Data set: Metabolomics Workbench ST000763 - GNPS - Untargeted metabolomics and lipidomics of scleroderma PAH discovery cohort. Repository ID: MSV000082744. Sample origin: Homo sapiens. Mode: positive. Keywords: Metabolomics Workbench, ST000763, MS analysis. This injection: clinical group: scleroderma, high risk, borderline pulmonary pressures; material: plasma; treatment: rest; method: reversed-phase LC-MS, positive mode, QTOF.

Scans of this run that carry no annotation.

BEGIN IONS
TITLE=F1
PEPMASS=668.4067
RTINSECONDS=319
651.3823 100
595.3181 84
668.4030 39
539.2558 15
623.3466 10
159.0817 9
253.1226 7
215.1428 7
231.0792 5
309.1832 3
483.1944 3
END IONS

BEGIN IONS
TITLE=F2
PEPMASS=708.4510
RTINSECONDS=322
88.1128 100
621.3448 30
184.0735 12
649.5109 12
706.1700 8
593.5215 6
691.3591 4
END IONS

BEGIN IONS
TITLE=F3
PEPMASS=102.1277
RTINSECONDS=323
102.1298 100
60.0479 44
60.0847 33
58.0684 2
57.0740 2
74.0989 1
END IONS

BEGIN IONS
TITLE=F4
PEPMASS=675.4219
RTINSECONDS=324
675.4207 100
184.0739 11
617.1724 2
657.5225 1
673.2422 1
END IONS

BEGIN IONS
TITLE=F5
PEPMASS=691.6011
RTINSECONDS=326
184.0733 100
185.0765 38
186.0783 15
673.5573 5
125.0002 3
END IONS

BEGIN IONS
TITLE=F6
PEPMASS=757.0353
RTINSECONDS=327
711.5429 100
757.0273 53
184.0730 36
528.4737 13
652.4538 10
185.0740 9
652.4825 8
743.4617 5
597.4956 4
743.4396 3
726.0347 3
723.5421 3
712.5252 3
544.3362 3
END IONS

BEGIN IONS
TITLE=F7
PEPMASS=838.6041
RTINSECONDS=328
780.5522 100
838.6044 26
753.5248 14
184.0738 9
694.4507 2
END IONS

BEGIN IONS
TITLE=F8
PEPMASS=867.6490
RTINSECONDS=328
780.5524 100
867.6433 11
184.0735 6
807.5585 3
711.5339 2
832.6018 2
END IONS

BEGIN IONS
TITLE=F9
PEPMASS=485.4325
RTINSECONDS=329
485.4296 100
59.0628 39
467.3472 5
468.3849 1
END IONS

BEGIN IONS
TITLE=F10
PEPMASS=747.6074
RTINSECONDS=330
747.5997 100
184.0726 30
689.5624 8
742.5463 8
741.5460 7
682.4888 3
742.5775 2
729.5975 2
683.4896 2
569.4482 2
730.5344 2
559.4827 2
575.5344 2
694.4236 1
END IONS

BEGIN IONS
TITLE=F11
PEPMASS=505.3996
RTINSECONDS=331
505.3984 100
59.0621 32
371.3156 6
219.1750 4
445.4031 4
115.0895 4
371.3291 2
88.1146 1
149.0266 1
END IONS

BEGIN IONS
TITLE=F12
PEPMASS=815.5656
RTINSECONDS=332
815.5575 100
219.1740 32
233.1898 12
798.5358 9
757.5430 3
632.4653 2
756.4556 2
752.5264 2
184.0737 2
756.4786 2
741.5525 2
803.5480 1
362.1670 1
742.4731 1
END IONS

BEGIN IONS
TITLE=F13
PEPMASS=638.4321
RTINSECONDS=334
638.4329 100
621.3097 42
88.1134 27
509.1883 10
565.2496 8
453.1223 2
335.1772 2
279.1151 1
271.2051 1
223.0533 1
END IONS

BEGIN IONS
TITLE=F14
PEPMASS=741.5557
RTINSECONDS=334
741.5466 100
682.4774 19
558.4872 13
600.4984 4
184.0732 1
730.5387 1
599.4964 1
351.3559 1
88.1104 1
598.4797 1
723.5103 1
350.3363 1
END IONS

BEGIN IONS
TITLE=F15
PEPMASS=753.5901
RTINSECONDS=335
753.5846 100
184.0735 29
694.4514 15
570.4565 11
548.4702 1
146.9824 1
569.4607 1
693.4344 1
735.5713 1
END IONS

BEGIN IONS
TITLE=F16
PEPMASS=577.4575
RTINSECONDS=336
577.4592 100
59.0626 16
560.4008 3
187.0893 2
133.0822 2
299.1417 2
102.1275 1
413.2731 1
END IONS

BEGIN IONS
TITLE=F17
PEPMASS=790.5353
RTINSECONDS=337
790.5348 100
703.5741 19
778.5327 18
601.5149 8
184.0735 5
719.4577 4
732.5316 4
731.4724 4
607.4636 3
743.4683 3
595.4739 2
619.4667 2
585.4937 2
757.5643 1
END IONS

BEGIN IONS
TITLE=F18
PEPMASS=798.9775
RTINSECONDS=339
391.2872 100
184.0750 18
149.0241 16
279.1556 12
167.0278 6
167.0397 4
113.1312 4
END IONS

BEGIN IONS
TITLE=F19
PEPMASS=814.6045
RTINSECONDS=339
756.5539 100
814.6042 24
184.0732 12
END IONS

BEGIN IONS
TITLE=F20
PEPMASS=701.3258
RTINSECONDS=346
184.0714 100
684.4832 30
695.5406 24
550.3988 16
550.4156 16
86.0977 9
END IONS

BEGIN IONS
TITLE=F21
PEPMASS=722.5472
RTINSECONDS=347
722.5484 100
693.0101 7
520.5101 6
502.4997 5
682.4380 3
184.0734 2
462.7975 2
280.2646 1
693.5098 1
656.4277 1
264.2697 1
697.4868 1
END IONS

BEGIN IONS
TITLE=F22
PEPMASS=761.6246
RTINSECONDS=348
703.5745 100
184.0737 26
761.6174 23
END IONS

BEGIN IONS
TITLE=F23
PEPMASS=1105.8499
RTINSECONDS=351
703.5701 100
1105.8361 86
725.5546 75
782.5720 48
704.5789 43
726.5604 39
804.5510 23
783.5753 22
184.0754 20
805.5557 17
784.5744 13
666.4869 13
756.5557 5
667.4913 5
END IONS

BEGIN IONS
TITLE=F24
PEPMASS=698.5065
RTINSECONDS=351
681.4689 100
547.4021 86
413.3280 54
529.3847 39
518.4896 29
264.2722 26
119.0869 22
536.5051 12
267.2688 12
135.0807 4
506.5137 4
518.5234 4
613.5599 3
129.0544 3
END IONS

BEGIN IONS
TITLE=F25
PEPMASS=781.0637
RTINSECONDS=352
184.0732 100
778.5358 48
756.5505 48
779.5371 42
757.5549 38
781.0521 26
745.4725 7
621.4846 7
719.4578 7
746.4686 7
622.4855 7
744.5542 6
185.0770 5
745.5740 4
END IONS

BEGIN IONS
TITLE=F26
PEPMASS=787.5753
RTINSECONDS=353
729.5866 100
184.0733 54
783.5744 11
185.0774 9
186.0775 9
602.5222 7
770.5464 6
604.5140 4
728.4863 4
767.5265 3
727.5768 3
187.0834 3
782.5704 3
770.5744 3
END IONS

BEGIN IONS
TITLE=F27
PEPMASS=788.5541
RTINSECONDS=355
788.5648 100
647.5023 19
730.5917 14
184.0734 8
599.5004 4
729.4984 4
605.5096 3
603.5339 3
361.2734 1
729.5869 1
185.0758 1
577.5208 1
END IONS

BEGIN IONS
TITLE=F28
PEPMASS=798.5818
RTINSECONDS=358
798.5712 100
391.2841 45
149.0231 10
740.5541 9
184.0735 7
279.1570 4
738.5634 4
167.0345 3
408.3076 2
739.4863 2
613.5152 2
261.1491 2
792.5599 2
792.5302 2
END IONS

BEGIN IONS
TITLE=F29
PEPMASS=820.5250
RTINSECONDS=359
733.5548 100
184.0727 28
732.5510 16
761.4489 11
END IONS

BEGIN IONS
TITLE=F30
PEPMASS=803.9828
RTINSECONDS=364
782.5685 100
783.5699 89
184.0739 87
784.5762 43
185.0759 11
758.5644 11
745.4819 6
758.5930 5
777.6073 3
413.2646 3
125.0003 3
END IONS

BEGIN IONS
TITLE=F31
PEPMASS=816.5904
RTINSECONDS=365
758.5702 100
184.0738 15
782.5709 2
807.5747 2
808.5814 2
END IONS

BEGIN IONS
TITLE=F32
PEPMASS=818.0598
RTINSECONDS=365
759.5718 100
184.0729 23
806.5658 9
758.5635 7
807.5661 5
783.5770 4
805.5552 4
760.5787 4
780.5345 4
185.0788 3
808.5746 3
804.5248 3
784.5760 3
758.5932 2
END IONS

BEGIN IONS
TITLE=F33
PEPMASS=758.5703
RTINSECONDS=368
758.5637 100
184.0718 27
756.1492 7
124.9996 3
496.3387 3
184.8576 3
185.0637 2
185.1670 2
86.0975 1
184.9649 1
502.3280 1
575.5019 1
478.3279 1
166.0623 1
END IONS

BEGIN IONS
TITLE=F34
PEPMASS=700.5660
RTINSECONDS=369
682.5626 100
700.5743 46
520.5107 37
264.2694 36
502.4995 12
538.5268 5
282.2779 3
252.2659 3
END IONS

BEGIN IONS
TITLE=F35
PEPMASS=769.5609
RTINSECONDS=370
758.5709 100
184.0746 26
721.4805 16
597.4856 13
759.5759 12
761.5832 7
760.5762 6
575.4997 3
762.5825 3
763.5880 2
END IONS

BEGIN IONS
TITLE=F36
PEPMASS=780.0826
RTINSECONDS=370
759.5697 100
758.5671 66
760.5729 45
184.0741 44
721.4741 26
597.4827 19
185.0768 6
575.5007 3
146.9804 2
END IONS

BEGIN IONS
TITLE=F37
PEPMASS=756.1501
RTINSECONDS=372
184.0739 100
185.0804 9
732.5549 3
124.9995 2
END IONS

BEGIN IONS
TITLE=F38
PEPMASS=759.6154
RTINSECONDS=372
184.0729 100
185.0752 40
757.1492 19
125.0005 11
184.9610 5
184.8571 5
86.0983 5
497.3439 5
496.3390 3
576.5056 3
END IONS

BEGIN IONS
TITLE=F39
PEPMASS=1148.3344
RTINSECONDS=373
780.5501 100
758.5672 71
1148.3402 32
721.4769 6
184.0740 5
597.4867 3
781.5494 3
759.5771 2
END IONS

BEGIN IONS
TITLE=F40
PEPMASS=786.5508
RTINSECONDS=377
184.0732 100
185.0760 58
186.0778 32
784.0809 12
125.0002 7
86.0988 3
END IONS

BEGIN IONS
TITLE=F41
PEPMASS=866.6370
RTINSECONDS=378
808.5812 100
866.6265 32
184.0730 12
589.5529 3
849.5908 2
END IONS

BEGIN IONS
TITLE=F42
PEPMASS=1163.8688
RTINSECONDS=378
784.5807 100
785.5862 52
758.5676 49
759.5698 24
184.0738 8
END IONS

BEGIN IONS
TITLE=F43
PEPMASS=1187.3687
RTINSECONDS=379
806.5662 100
784.5833 66
1187.3594 44
807.5652 8
747.4891 7
785.5837 6
184.0738 5
808.5698 4
623.5023 3
END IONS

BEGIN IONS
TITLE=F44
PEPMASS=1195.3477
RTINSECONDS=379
1195.3462 100
785.5839 44
786.5909 25
784.5831 25
787.5908 8
184.0748 3
821.5839 2
803.5730 2
788.5981 2
798.6164 1
790.5776 1
822.5737 1
END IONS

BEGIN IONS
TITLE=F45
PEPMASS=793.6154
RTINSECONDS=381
784.5828 100
785.5861 95
184.0736 24
786.5874 3
185.0762 3
END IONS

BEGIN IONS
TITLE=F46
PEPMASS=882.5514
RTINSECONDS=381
605.5483 100
882.5535 52
865.5756 14
822.5308 2
END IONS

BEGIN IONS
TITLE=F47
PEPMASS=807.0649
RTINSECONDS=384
623.4987 100
785.5859 96
747.4924 90
784.5817 60
184.0728 59
786.5884 57
748.4941 37
624.5030 27
807.0628 27
601.5174 21
146.9822 11
787.5881 9
185.0769 6
602.5237 5
END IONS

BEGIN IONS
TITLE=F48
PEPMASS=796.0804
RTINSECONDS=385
184.0727 100
784.5853 26
785.5876 21
766.5708 21
736.4886 3
185.0752 3
748.4785 3
125.0006 3
624.5086 3
579.5349 2
END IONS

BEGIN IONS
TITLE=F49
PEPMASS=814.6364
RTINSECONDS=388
758.5662 100
629.5472 84
184.0735 64
755.4953 21
185.0767 14
186.0777 12
754.5911 7
631.5040 4
END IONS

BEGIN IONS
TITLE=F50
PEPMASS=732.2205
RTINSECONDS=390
184.0735 100
185.0765 20
714.6001 6
125.0002 3
730.2731 2
END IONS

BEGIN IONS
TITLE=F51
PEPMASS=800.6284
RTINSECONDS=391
742.5750 100
184.0741 25
773.5891 6
772.5784 6
768.5901 4
790.5706 3
185.0777 2
END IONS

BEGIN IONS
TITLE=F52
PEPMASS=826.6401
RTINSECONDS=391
768.5916 100
826.6416 23
184.0738 11
END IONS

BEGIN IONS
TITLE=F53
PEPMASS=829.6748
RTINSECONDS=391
742.5749 100
829.6727 58
184.0730 20
771.6005 17
770.6036 3
601.5158 3
END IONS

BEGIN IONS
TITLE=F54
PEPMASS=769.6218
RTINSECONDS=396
760.5834 100
761.5866 95
184.0735 48
185.0763 7
628.5354 6
762.5884 3
580.5377 2
END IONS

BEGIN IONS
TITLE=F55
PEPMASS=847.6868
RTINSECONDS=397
760.5840 100
184.0736 11
END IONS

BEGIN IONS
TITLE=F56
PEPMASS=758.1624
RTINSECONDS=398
184.0734 100
185.0765 5
125.0006 3
739.6106 2
END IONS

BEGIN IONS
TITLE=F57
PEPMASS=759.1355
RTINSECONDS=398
184.0730 100
185.0757 15
124.9999 4
740.6100 3
END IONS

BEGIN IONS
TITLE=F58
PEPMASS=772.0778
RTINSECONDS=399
184.0732 100
760.5831 38
761.5859 35
185.0759 14
772.0765 11
723.4954 5
724.5002 4
124.9998 3
599.5065 3
600.5023 3
END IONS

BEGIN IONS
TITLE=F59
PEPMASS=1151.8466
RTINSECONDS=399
760.5827 100
782.5684 81
761.5888 71
783.5687 35
184.0717 8
723.5000 7
781.5901 4
762.6045 4
770.5818 3
599.4761 3
798.6241 2
END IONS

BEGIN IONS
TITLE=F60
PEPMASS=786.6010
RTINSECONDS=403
786.5950 100
184.0719 23
784.0884 5
124.9996 2
184.9607 1
522.3539 1
185.1669 1
86.0975 1
184.8555 1
504.3418 1
603.5336 1
496.3347 1
185.0651 1
END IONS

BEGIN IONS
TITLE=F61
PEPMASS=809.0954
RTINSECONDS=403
749.5063 100
625.5146 87
184.0730 38
750.5104 38
809.0846 33
786.6049 29
789.6122 27
788.6077 26
626.5161 26
787.6069 22
603.5363 21
146.9825 9
786.5687 7
773.5087 7
END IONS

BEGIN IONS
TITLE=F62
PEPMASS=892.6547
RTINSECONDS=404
834.6001 100
810.5781 41
832.5635 16
568.5640 14
810.6214 13
184.0714 13
751.5117 12
794.6215 8
874.6657 8
809.5872 5
697.9430 4
809.5690 4
550.5426 4
848.5613 4
END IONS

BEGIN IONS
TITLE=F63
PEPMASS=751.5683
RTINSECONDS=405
362.2778 100
361.2736 95
610.5262 78
390.2773 68
391.2806 62
485.2892 11
484.2819 9
733.5347 8
388.2958 7
387.2923 5
609.5267 5
203.1798 4
269.2274 4
292.3012 4
END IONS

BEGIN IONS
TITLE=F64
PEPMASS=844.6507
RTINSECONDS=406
786.5994 100
844.6483 25
184.0735 12
END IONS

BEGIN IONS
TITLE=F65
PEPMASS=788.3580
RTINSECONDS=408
184.0727 100
185.0757 41
186.0775 16
786.0883 5
124.9999 5
86.0979 2
END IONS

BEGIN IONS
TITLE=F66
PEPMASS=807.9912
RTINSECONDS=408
786.5963 100
787.6009 87
788.6040 37
184.0727 33
749.5008 4
185.0756 3
625.5051 2
END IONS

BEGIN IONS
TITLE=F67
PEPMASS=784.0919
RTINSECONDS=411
184.0724 100
185.0746 9
775.5802 3
760.5767 3
784.0806 3
125.0017 3
762.5981 2
780.5567 2
774.6002 2
758.5709 2
END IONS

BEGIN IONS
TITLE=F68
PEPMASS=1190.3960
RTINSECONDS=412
808.5765 100
786.5963 93
774.5997 21
812.6267 10
184.0740 9
782.5443 8
797.5945 6
720.6203 6
809.5741 6
749.5125 5
811.6008 5
809.6230 4
787.6130 4
809.5574 3
END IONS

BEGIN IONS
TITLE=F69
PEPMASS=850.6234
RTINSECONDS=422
850.6153 100
763.6021 87
184.0730 14
762.5985 12
791.4982 6
790.5020 3
768.5800 2
END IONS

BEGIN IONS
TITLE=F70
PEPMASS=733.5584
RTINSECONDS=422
592.5370 100
184.0724 37
591.5414 6
185.0736 6
END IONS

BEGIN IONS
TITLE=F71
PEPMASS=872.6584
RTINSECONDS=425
872.6454 100
184.0730 12
785.6486 11
814.6230 8
771.6066 6
770.6100 1
185.0790 1
762.6152 1
855.6130 1
813.6522 1
772.5925 1
869.8624 1
813.5421 1
END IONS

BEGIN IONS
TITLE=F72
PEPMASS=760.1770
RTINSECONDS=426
184.0724 100
185.0751 8
124.9991 3
742.6296 3
741.6217 2
END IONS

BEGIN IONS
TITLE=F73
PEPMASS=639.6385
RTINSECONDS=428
639.6366 100
88.1135 36
534.5231 15
552.5327 6
622.3146 6
264.2669 5
622.3990 2
516.5065 1
510.1824 1
509.2020 1
END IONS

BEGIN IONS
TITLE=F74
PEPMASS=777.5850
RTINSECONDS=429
386.2766 100
385.2733 86
392.2912 48
636.5419 46
393.2957 41
184.0724 29
759.5458 6
509.2877 6
307.3000 5
508.2813 5
185.0765 4
294.3140 4
295.3181 3
END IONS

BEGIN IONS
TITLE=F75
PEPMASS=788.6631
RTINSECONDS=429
184.0723 100
786.0972 22
124.9999 9
524.3690 8
184.9604 6
185.1669 5
86.0980 4
184.8562 4
605.5469 3
504.3433 3
END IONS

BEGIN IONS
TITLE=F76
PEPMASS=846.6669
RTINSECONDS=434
788.6136 100
184.0735 20
END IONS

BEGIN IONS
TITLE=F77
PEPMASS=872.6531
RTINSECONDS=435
872.6525 100
814.6294 86
785.6499 39
184.0730 21
789.6191 3
END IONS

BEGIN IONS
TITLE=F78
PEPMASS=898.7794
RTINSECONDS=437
811.6645 100
184.0728 30
815.6306 8
797.6236 3
840.6524 2
END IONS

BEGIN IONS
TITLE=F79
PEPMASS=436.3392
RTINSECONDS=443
436.3398 100
391.2889 50
406.3040 50
149.0221 40
397.2947 11
279.1600 10
167.0308 10
419.3188 10
406.3237 8
353.2010 8
113.1321 5
162.9413 5
88.1146 5
401.2573 5
END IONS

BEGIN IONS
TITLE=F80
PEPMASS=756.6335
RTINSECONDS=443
738.6201 100
576.5700 41
236.2362 19
615.5623 12
364.2927 11
558.5620 10
594.5763 7
363.2884 7
365.2938 6
393.2951 6
392.2907 3
264.2695 3
394.2955 3
184.0745 3
END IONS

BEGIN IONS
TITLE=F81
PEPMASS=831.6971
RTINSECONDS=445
831.6918 100
773.6500 33
184.0730 23
813.6840 1
END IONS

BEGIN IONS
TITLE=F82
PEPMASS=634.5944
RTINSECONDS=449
313.2733 100
617.5100 49
599.5034 46
634.5979 31
337.2749 23
361.2742 18
287.2348 14
339.2867 11
239.1489 8
269.2242 8
203.1768 5
133.0925 4
335.2572 3
616.5900 3
END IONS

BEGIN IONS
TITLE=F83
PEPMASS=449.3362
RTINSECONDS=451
449.3380 100
59.0635 67
419.3103 15
410.3087 3
END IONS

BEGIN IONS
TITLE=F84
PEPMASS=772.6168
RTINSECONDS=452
772.6160 100
631.5647 20
184.0733 13
END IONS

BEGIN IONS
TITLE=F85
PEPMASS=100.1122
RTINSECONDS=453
100.1144 100
55.0575 70
83.0879 56
58.0672 7
58.0341 5
53.0420 4
END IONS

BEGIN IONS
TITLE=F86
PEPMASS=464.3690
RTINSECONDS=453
74.0986 100
413.8125 37
327.0301 13
447.3464 12
413.3058 12
88.1111 6
417.3182 6
84.0870 5
343.0182 4
88.1218 3
END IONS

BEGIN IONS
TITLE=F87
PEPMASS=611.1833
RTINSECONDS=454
576.5054 100
313.2728 44
314.2767 39
338.2750 31
337.2728 26
611.1835 15
575.4985 9
594.5144 8
356.0670 5
312.2634 5
355.0715 3
340.2903 3
245.2244 3
263.2380 2
END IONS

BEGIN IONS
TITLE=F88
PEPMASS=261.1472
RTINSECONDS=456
98.9757 100
140.0015 45
201.0674 33
99.9816 31
159.0433 24
160.0330 19
201.0333 16
160.0033 15
159.0290 10
88.1127 7
141.0043 5
END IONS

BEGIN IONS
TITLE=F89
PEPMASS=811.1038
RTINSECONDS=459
751.5775 100
627.5897 59
750.5817 18
752.5781 10
626.5776 8
626.6097 7
184.0720 6
787.6489 5
787.6945 5
587.6044 4
628.6037 3
808.0362 3
808.5859 3
776.5851 3
END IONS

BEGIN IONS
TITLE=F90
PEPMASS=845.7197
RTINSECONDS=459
787.6668 100
845.7164 18
184.0739 16
END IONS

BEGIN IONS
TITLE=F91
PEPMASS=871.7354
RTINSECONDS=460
813.6826 100
871.7351 18
184.0734 14
END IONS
